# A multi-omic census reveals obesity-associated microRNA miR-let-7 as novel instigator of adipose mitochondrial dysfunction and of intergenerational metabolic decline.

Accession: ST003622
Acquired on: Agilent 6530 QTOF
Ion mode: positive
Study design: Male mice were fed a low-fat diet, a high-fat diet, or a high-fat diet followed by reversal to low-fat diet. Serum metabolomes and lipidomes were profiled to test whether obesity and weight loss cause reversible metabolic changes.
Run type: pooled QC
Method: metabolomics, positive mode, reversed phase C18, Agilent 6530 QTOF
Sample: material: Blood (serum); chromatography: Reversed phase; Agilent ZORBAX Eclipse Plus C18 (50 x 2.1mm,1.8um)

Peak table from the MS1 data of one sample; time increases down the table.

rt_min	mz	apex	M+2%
8.42	257.302	1.1e3	-
8.42	382.441	8.2e2	-
8.42	896.476	6.6e2	-
8.42	723.510	6.2e2	-
8.42	200.240	5.8e2	-
8.42	391.284	2.3e3	-
8.42	915.416	1.0e3	-
8.42	352.340	9.7e2	-
8.42	215.124	9.1e2	-
8.42	679.476	6.6e2	-
8.42	355.278	5.9e2	-
8.43	150.028	1.5e3	-
8.43	481.238	6.0e2	-
8.43	703.478	1.7e3	-
8.43	217.106	1.7e3	-
8.43	150.026	1.4e3	-
8.43	371.166	8.2e2	-
8.43	390.370	8.1e2	-
8.44	57.071	1.4e3	-
8.44	473.276	1.1e3	-
8.44	304.302	9.7e2	-
8.44	393.295	7.9e2	-
8.44	354.334	6.5e2	-
8.44	650.853	6.3e2	-
8.44	243.127	6.2e2	-
8.44	964.781	6.0e2	-
8.44	993.739	5.9e2	-
8.44	145.077	2.5e3	-
8.44	276.169	1.6e3	-
8.44	298.345	1.1e3	-
8.44	450.324	9.7e2	-
8.44	136.058	9.4e2	-
8.45	417.299	2.8e3	-
8.45	124.085	1.2e3	-
8.45	159.026	1.1e3	-
8.45	200.235	7.3e2	-
8.45	970.726	6.5e2	-
8.45	472.289	6.2e2	-
8.45	294.178	1.2e3	-
8.45	377.230	1.2e3	-
